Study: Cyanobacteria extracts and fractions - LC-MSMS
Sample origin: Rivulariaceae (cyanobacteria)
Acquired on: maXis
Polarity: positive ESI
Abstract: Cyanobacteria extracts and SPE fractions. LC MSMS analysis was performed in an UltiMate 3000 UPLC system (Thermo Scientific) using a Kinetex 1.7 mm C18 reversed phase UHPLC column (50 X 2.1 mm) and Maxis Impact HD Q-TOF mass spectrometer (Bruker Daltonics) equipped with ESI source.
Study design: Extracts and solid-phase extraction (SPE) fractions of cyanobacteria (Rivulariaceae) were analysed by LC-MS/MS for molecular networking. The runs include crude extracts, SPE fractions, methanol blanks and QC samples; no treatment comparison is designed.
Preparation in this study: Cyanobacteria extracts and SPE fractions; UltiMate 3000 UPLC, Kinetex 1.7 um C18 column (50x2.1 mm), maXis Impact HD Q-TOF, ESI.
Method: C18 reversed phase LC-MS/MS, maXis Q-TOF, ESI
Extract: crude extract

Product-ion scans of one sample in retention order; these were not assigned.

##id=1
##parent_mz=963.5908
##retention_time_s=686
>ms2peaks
	peak 653.261 100
	peak 635.251 65
	peak 931.560 63
	peak 932.568 38
	peak 654.266 36
	peak 636.252 31
	peak 603.223 30
	peak 652.257 29
	peak 604.222 21
	peak 913.552 14
	peak 933.569 12
	peak 637.261 11
	peak 559.233 10
	peak 655.263 9

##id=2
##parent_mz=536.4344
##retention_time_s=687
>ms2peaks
	peak 119.060 100
	peak 121.077 73
	peak 147.094 71
	peak 133.078 71
	peak 145.080 68
	peak 157.080 63
	peak 159.096 60
	peak 171.097 52
	peak 444.371 49
	peak 105.043 48
	peak 95.058 43
	peak 185.114 43
	peak 177.145 42
	peak 173.113 38

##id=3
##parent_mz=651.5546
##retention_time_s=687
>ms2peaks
	peak 651.555 100
	peak 651.431 1
	peak 650.566 1
	peak 651.383 1

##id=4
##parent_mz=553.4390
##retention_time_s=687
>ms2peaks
	peak 550.623 100
	peak 551.631 46
	peak 159.097 40
	peak 119.060 37
	peak 177.144 32
	peak 145.078 30
	peak 121.077 27
	peak 185.113 23
	peak 107.060 23
	peak 355.061 23
	peak 133.079 22
	peak 171.096 22
	peak 209.118 20
	peak 550.524 20

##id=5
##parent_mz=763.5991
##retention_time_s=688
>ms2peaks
	peak 704.524 100
	peak 705.526 42
	peak 706.532 14
	peak 299.052 14
	peak 301.049 12
	peak 300.053 12
	peak 402.292 10
	peak 361.017 9
	peak 359.019 8
	peak 357.059 7
	peak 417.031 7
	peak 149.023 6
	peak 225.026 6
	peak 281.039 6

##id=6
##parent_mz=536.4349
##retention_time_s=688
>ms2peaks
	peak 119.060 100
	peak 133.078 97
	peak 157.080 94
	peak 145.079 79
	peak 121.076 79
	peak 171.097 71
	peak 147.095 70
	peak 107.059 64
	peak 197.114 63
	peak 177.145 61
	peak 105.044 58
	peak 209.116 55
	peak 159.095 55
	peak 444.370 54

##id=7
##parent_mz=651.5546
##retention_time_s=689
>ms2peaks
	peak 651.555 100
	peak 648.430 1
	peak 649.399 1
	peak 649.451 1

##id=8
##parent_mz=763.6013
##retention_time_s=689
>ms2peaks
	peak 704.524 100
	peak 705.529 45
	peak 402.293 16
	peak 706.534 14
	peak 299.051 9
	peak 301.049 9
	peak 707.533 6
	peak 300.054 5
	peak 403.295 5
	peak 761.606 4
	peak 225.025 4
	peak 361.021 4
	peak 241.078 4
	peak 355.059 4

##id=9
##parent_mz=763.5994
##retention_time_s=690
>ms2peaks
	peak 704.525 100
	peak 705.527 50
	peak 402.293 18
	peak 706.534 12
	peak 403.293 7
	peak 299.050 7
	peak 167.035 5
	peak 300.053 5
	peak 361.021 4
	peak 431.081 4
	peak 707.533 4
	peak 763.599 4
	peak 301.048 3
	peak 344.971 3

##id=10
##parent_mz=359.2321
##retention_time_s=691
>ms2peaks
	peak 359.231 100
	peak 359.177 4

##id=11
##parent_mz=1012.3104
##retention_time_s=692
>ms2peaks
	peak 355.062 100
	peak 237.065 64
	peak 371.094 45
	peak 429.083 43
	peak 299.051 36
	peak 356.063 35
	peak 359.020 31
	peak 445.114 19
	peak 357.060 19
	peak 430.086 17
	peak 281.039 16
	peak 284.999 15
	peak 223.048 15
	peak 372.094 15

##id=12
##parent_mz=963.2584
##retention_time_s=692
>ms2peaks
	peak 299.050 100
	peak 429.083 83
	peak 355.061 77
	peak 359.020 67
	peak 239.080 49
	peak 430.084 43
	peak 281.039 40
	peak 356.062 37
	peak 415.032 35
	peak 503.105 32
	peak 225.027 31
	peak 221.068 31
	peak 300.050 28
	peak 341.008 25

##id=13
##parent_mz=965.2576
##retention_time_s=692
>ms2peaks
	peak 299.050 100
	peak 355.062 87
	peak 359.020 85
	peak 239.080 62
	peak 429.083 53
	peak 415.031 34
	peak 225.027 32
	peak 221.069 31
	peak 300.051 30
	peak 281.040 29
	peak 356.062 29
	peak 430.085 27
	peak 149.023 26
	peak 503.104 22

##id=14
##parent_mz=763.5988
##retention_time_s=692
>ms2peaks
	peak 704.525 100
	peak 705.526 51
	peak 706.532 15
	peak 402.296 15
	peak 707.541 5
	peak 403.292 5
	peak 761.598 5
	peak 357.064 4
	peak 299.046 4
	peak 359.020 4
	peak 301.048 3
	peak 763.600 3
	peak 300.054 3
	peak 760.601 3

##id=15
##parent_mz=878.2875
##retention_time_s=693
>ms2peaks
	peak 237.065 100
	peak 238.066 24
	peak 239.063 11
	peak 311.089 9
	peak 312.090 5
	peak 875.570 4
	peak 597.270 3
	peak 876.578 2
	peak 181.052 2

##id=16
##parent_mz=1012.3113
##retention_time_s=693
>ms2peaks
	peak 355.062 100
	peak 237.065 59
	peak 371.093 41
	peak 429.083 37
	peak 299.051 37
	peak 359.021 35
	peak 356.063 35
	peak 445.115 19
	peak 430.083 19
	peak 357.061 17
	peak 284.999 16
	peak 372.095 15
	peak 238.066 14
	peak 360.020 13

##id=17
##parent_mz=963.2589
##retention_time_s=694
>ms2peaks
	peak 299.051 100
	peak 355.061 74
	peak 359.021 53
	peak 239.081 52
	peak 429.083 49
	peak 225.027 34
	peak 149.023 33
	peak 415.032 32
	peak 281.039 30
	peak 221.068 28
	peak 167.035 25
	peak 356.063 21
	peak 430.084 21
	peak 300.050 20

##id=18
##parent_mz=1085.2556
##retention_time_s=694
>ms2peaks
	peak 1018.267 100
	peak 1017.267 95
	peak 1019.265 78
	peak 521.108 45
	peak 541.119 42
	peak 1020.267 39
	peak 542.120 20
	peak 1021.259 17
	peak 447.087 17
	peak 522.111 15
	peak 615.138 15
	peak 467.098 15
	peak 543.119 11
	peak 595.126 11

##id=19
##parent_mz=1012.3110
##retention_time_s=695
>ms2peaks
	peak 355.062 100
	peak 237.065 58
	peak 371.095 42
	peak 429.083 39
	peak 356.063 33
	peak 299.051 32
	peak 359.021 32
	peak 445.114 18
	peak 357.060 17
	peak 430.083 15
	peak 372.095 15
	peak 281.038 14
	peak 284.999 12
	peak 223.048 12

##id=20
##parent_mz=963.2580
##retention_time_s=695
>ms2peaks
	peak 299.050 100
	peak 359.020 73
	peak 355.062 72
	peak 239.081 56
	peak 429.084 42
	peak 281.038 35
	peak 221.069 33
	peak 415.031 32
	peak 225.028 30
	peak 149.023 27
	peak 167.035 26
	peak 356.063 26
	peak 300.052 25
	peak 341.010 25

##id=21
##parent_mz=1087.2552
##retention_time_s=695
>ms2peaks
	peak 1018.268 100
	peak 1017.266 94
	peak 1019.267 89
	peak 1020.265 50
	peak 521.109 41
	peak 541.118 41
	peak 1021.272 31
	peak 542.120 28
	peak 522.108 24
	peak 447.089 19
	peak 523.105 19
	peak 467.098 18
	peak 615.142 17
	peak 543.122 17

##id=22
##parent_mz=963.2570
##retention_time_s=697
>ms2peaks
	peak 299.051 100
	peak 355.062 74
	peak 359.021 64
	peak 239.081 63
	peak 429.084 45
	peak 281.039 33
	peak 221.068 31
	peak 225.027 30
	peak 415.031 30
	peak 356.062 29
	peak 149.023 28
	peak 360.021 23
	peak 300.052 23
	peak 167.035 22

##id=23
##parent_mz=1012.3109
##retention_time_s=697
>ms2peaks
	peak 355.062 100
	peak 237.065 65
	peak 371.094 42
	peak 429.085 40
	peak 299.051 34
	peak 359.021 32
	peak 356.063 30
	peak 357.060 20
	peak 430.083 17
	peak 445.117 16
	peak 372.094 14
	peak 238.065 14
	peak 281.039 12
	peak 360.021 11

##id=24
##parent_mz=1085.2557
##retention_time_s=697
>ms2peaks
	peak 1017.265 100
	peak 1018.267 99
	peak 1019.268 86
	peak 521.108 52
	peak 1020.266 51
	peak 541.121 48
	peak 542.121 21
	peak 522.106 20
	peak 1021.267 18
	peak 543.116 17
	peak 467.097 15
	peak 447.085 15
	peak 595.129 14
	peak 616.138 14

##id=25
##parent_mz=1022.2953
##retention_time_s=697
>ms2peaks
	peak 355.062 100
	peak 299.052 97
	peak 429.083 79
	peak 239.080 62
	peak 359.021 62
	peak 281.038 46
	peak 503.102 40
	peak 225.028 37
	peak 430.084 35
	peak 356.060 33
	peak 300.052 32
	peak 167.037 31
	peak 221.068 28
	peak 301.049 26

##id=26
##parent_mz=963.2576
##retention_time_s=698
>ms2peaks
	peak 299.051 100
	peak 355.061 86
	peak 359.020 72
	peak 239.080 67
	peak 429.084 49
	peak 225.027 40
	peak 281.039 37
	peak 415.031 34
	peak 149.023 33
	peak 221.068 31
	peak 300.051 26
	peak 356.062 24
	peak 167.035 24
	peak 341.009 24

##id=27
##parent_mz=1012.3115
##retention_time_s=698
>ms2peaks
	peak 355.061 100
	peak 237.065 61
	peak 371.094 45
	peak 429.083 41
	peak 299.051 36
	peak 356.063 36
	peak 359.021 35
	peak 445.116 18
	peak 357.058 18
	peak 372.093 16
	peak 238.066 14
	peak 430.085 14
	peak 341.009 13
	peak 281.039 12

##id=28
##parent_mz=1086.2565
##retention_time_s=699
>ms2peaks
	peak 1017.269 100
	peak 1018.269 90
	peak 1019.268 79
	peak 541.119 47
	peak 521.106 45
	peak 1020.273 42
	peak 542.120 27
	peak 467.094 23
	peak 1021.265 22
	peak 522.110 20
	peak 523.108 19
	peak 447.087 19
	peak 543.117 17
	peak 595.131 16

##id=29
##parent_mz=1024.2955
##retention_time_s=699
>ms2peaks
	peak 355.062 100
	peak 299.050 87
	peak 429.082 54
	peak 239.080 43
	peak 359.020 43
	peak 225.028 32
	peak 281.039 32
	peak 221.068 30
	peak 430.084 24
	peak 356.062 23
	peak 415.033 23
	peak 431.085 22
	peak 300.051 20
	peak 503.104 20

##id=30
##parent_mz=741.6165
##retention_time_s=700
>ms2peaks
	peak 741.616 100
	peak 380.309 47
	peak 381.314 13
	peak 439.384 10
	peak 116.045 7
	peak 440.387 4
	peak 398.322 2
	peak 265.242 2
	peak 382.316 2
	peak 299.051 1
	peak 334.302 1
	peak 336.318 1
	peak 117.048 1

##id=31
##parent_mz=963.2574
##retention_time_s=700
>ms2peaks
	peak 299.051 100
	peak 355.061 81
	peak 359.021 74
	peak 239.081 53
	peak 429.084 45
	peak 281.039 36
	peak 225.028 34
	peak 149.023 34
	peak 221.068 29
	peak 415.032 29
	peak 356.061 28
	peak 167.035 28
	peak 341.009 25
	peak 300.052 25

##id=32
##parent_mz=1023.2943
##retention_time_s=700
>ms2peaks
	peak 355.061 100
	peak 299.050 75
	peak 281.039 59
	peak 429.084 53
	peak 239.081 51
	peak 359.023 50
	peak 356.063 36
	peak 503.105 27
	peak 225.028 26
	peak 149.023 23
	peak 415.033 21
	peak 430.084 21
	peak 221.069 20
	peak 167.034 19

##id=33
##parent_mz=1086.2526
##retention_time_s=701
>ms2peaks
	peak 1019.266 100
	peak 1018.267 100
	peak 1017.266 94
	peak 521.108 57
	peak 1020.269 51
	peak 541.120 51
	peak 1021.258 25
	peak 595.130 22
	peak 543.116 22
	peak 522.107 20
	peak 615.132 18
	peak 447.087 17
	peak 542.120 17
	peak 616.143 14

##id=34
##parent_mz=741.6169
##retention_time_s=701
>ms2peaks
	peak 741.617 100
	peak 380.309 45
	peak 381.313 11
	peak 439.384 9
	peak 116.045 7
	peak 440.388 3
	peak 382.315 2
	peak 265.240 2
	peak 336.319 2
	peak 398.318 1

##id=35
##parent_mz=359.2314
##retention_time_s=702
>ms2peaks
	peak 359.230 100
	peak 357.193 5

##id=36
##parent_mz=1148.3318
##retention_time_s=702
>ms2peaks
	peak 355.062 100
	peak 371.092 54
	peak 429.083 39
	peak 359.021 36
	peak 299.050 33
	peak 356.062 30
	peak 357.060 19
	peak 430.083 17
	peak 445.117 17
	peak 372.095 16
	peak 373.089 11
	peak 284.999 11
	peak 360.021 11
	peak 281.039 10

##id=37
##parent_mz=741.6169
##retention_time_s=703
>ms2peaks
	peak 741.616 100
	peak 380.309 45
	peak 381.313 12
	peak 439.386 10
	peak 116.045 8
	peak 440.388 3
	peak 265.239 2
	peak 336.318 2
	peak 382.315 1
	peak 334.300 1
	peak 398.320 1

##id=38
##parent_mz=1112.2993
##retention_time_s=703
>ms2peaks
	peak 355.061 100
	peak 299.051 66
	peak 239.081 64
	peak 429.081 63
	peak 359.021 46
	peak 356.064 39
	peak 221.069 39
	peak 225.026 33
	peak 167.035 24
	peak 360.020 24
	peak 149.023 22
	peak 341.008 21
	peak 415.031 20
	peak 430.084 18

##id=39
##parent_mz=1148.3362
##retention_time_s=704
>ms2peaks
	peak 355.061 100
	peak 371.093 56
	peak 429.083 46
	peak 356.063 40
	peak 359.020 34
	peak 299.051 30
	peak 372.093 24
	peak 445.115 23
	peak 357.059 16
	peak 430.083 15
	peak 431.083 12
	peak 284.998 12
	peak 373.088 12
	peak 341.007 10

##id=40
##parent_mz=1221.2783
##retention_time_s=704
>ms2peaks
	peak 541.121 100
	peak 1151.288 63
	peak 1152.294 63
	peak 1153.288 54
	peak 542.118 52
	peak 1154.298 30
	peak 467.096 29
	peak 543.120 29
	peak 615.143 27
	peak 616.140 22
	peak 1155.294 22
	peak 656.134 22
	peak 655.133 22
	peak 657.128 19

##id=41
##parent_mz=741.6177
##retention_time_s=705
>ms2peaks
	peak 741.617 100
	peak 380.309 49
	peak 381.314 14
	peak 439.385 11
	peak 116.046 7
	peak 440.388 3
	peak 265.239 3
	peak 398.319 2
	peak 382.317 2
	peak 247.231 1
	peak 175.126 1
	peak 117.048 1
	peak 336.316 1

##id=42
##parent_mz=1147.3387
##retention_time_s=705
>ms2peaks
	peak 355.062 100
	peak 371.093 57
	peak 429.083 49
	peak 356.063 36
	peak 359.021 33
	peak 445.116 25
	peak 299.050 24
	peak 357.059 20
	peak 372.094 19
	peak 373.090 15
	peak 430.086 14
	peak 223.049 13
	peak 360.020 12
	peak 284.997 11

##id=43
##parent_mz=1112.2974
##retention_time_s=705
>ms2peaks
	peak 355.061 100
	peak 239.081 62
	peak 299.050 48
	peak 429.082 38
	peak 359.019 38
	peak 225.027 33
	peak 356.062 23
	peak 357.059 22
	peak 221.067 21
	peak 300.049 20
	peak 149.023 19
	peak 281.038 19
	peak 430.083 17
	peak 415.032 17

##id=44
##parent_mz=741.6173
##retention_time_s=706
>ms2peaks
	peak 741.617 100
	peak 380.309 50
	peak 439.386 13
	peak 381.312 11
	peak 116.045 9
	peak 440.388 4
	peak 336.318 3
	peak 265.239 2
	peak 398.323 2
	peak 382.315 2
	peak 334.303 1
	peak 117.049 1

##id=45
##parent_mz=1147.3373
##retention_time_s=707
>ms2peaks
	peak 355.062 100
	peak 371.093 61
	peak 429.084 42
	peak 359.021 34
	peak 356.062 31
	peak 299.051 28
	peak 445.116 22
	peak 357.059 18
	peak 430.086 17
	peak 372.093 17
	peak 341.009 12
	peak 431.079 12
	peak 360.020 11
	peak 239.081 10

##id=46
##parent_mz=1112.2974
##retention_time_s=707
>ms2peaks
	peak 355.062 100
	peak 299.052 66
	peak 239.080 60
	peak 359.020 45
	peak 429.084 43
	peak 221.070 32
	peak 225.027 28
	peak 356.061 27
	peak 281.040 27
	peak 357.060 23
	peak 415.031 19
	peak 149.023 17
	peak 430.085 16
	peak 300.054 16

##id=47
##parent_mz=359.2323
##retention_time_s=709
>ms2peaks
	peak 359.232 100
	peak 357.198 12
	peak 168.117 4

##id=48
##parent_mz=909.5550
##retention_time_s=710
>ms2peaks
	peak 631.253 100
	peak 909.554 98
	peak 632.255 47
	peak 905.575 40
	peak 626.270 31
	peak 627.272 30
	peak 537.227 27
	peak 906.577 25
	peak 555.236 21
	peak 613.243 18
	peak 587.264 18
	peak 629.232 16
	peak 539.253 16
	peak 540.257 14

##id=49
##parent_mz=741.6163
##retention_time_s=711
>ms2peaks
	peak 741.616 100
	peak 380.309 41
	peak 381.312 11
	peak 439.384 10
	peak 116.045 7
	peak 440.387 2
	peak 265.240 2
	peak 382.314 2
	peak 336.317 1
	peak 398.323 1
	peak 282.268 1
	peak 334.299 1

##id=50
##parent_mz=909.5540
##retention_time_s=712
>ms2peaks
	peak 631.252 100
	peak 909.554 93
	peak 632.256 42
	peak 537.225 24
	peak 905.572 23
	peak 555.236 21
	peak 627.270 19
	peak 613.243 19
	peak 906.577 18
	peak 581.216 16
	peak 626.267 15
	peak 587.262 14
	peak 539.257 11
	peak 567.248 9

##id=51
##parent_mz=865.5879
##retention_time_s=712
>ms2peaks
	peak 587.284 100
	peak 404.191 99
	peak 555.260 56
	peak 586.276 56
	peak 591.259 43
	peak 865.586 37
	peak 571.254 31
	peak 585.267 29
	peak 588.292 25
	peak 405.190 25
	peak 539.222 24
	peak 556.261 20
	peak 553.242 19
	peak 523.230 12

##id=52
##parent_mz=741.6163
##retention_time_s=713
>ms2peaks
	peak 741.616 100
	peak 380.309 43
	peak 381.312 12
	peak 439.384 10
	peak 116.045 7
	peak 440.390 2
	peak 398.319 2
	peak 265.240 2
	peak 382.315 1
	peak 336.320 1
	peak 334.301 1

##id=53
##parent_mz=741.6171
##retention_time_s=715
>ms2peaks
	peak 741.617 100
	peak 380.309 47
	peak 381.313 12
	peak 439.385 12
	peak 116.045 8
	peak 440.388 3
	peak 265.240 3
	peak 382.315 2
	peak 398.321 2
	peak 336.319 2

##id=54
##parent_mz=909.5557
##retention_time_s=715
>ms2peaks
	peak 631.254 100
	peak 909.556 95
	peak 632.257 42
	peak 537.224 26
	peak 555.237 22
	peak 613.244 18
	peak 587.262 15
	peak 581.217 13
	peak 905.573 11
	peak 538.230 11
	peak 627.272 9
	peak 633.260 9
	peak 556.238 8
	peak 614.246 8

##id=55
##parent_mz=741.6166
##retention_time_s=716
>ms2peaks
	peak 741.616 100
	peak 380.309 43
	peak 381.313 12
	peak 439.384 10
	peak 116.045 7
	peak 440.388 2
	peak 265.239 2
	peak 382.317 2
	peak 336.318 1
	peak 398.320 1

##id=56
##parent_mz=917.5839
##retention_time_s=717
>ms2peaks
	peak 551.264 100
	peak 917.583 59
	peak 639.283 52
	peak 552.269 51
	peak 640.286 20
	peak 553.273 16
	peak 830.574 9
	peak 831.575 7
	peak 607.256 6
	peak 579.261 5
	peak 641.283 5
	peak 638.274 5
	peak 885.553 4
	peak 554.278 3

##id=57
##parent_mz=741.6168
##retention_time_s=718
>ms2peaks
	peak 741.616 100
	peak 380.309 51
	peak 381.313 12
	peak 439.385 11
	peak 116.046 7
	peak 440.387 3
	peak 265.240 3
	peak 382.316 2
	peak 398.320 2
	peak 336.317 2
	peak 334.303 1

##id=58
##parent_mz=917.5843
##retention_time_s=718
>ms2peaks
	peak 551.264 100
	peak 917.585 59
	peak 552.268 57
	peak 639.282 47
	peak 640.284 20
	peak 553.273 16
	peak 830.573 10
	peak 607.255 7
	peak 638.274 6
	peak 831.577 5
	peak 641.290 5
	peak 579.258 4
	peak 886.563 4
	peak 885.555 3

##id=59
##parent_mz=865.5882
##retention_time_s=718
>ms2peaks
	peak 404.191 100
	peak 587.286 89
	peak 585.270 71
	peak 586.275 65
	peak 555.256 51
	peak 405.195 39
	peak 588.289 36
	peak 865.585 33
	peak 571.255 26
	peak 553.245 25
	peak 539.229 23
	peak 540.228 15
	peak 554.245 15
	peak 591.264 14

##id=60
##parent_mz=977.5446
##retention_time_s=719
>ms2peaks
	peak 909.558 100
	peak 871.520 89
	peak 910.558 73
	peak 631.254 72
	peak 872.523 56
	peak 593.215 34
	peak 632.258 27
	peak 911.563 27
	peak 931.534 26
	peak 635.224 15
	peak 873.533 13
	peak 587.272 13
	peak 901.528 12
	peak 932.551 11
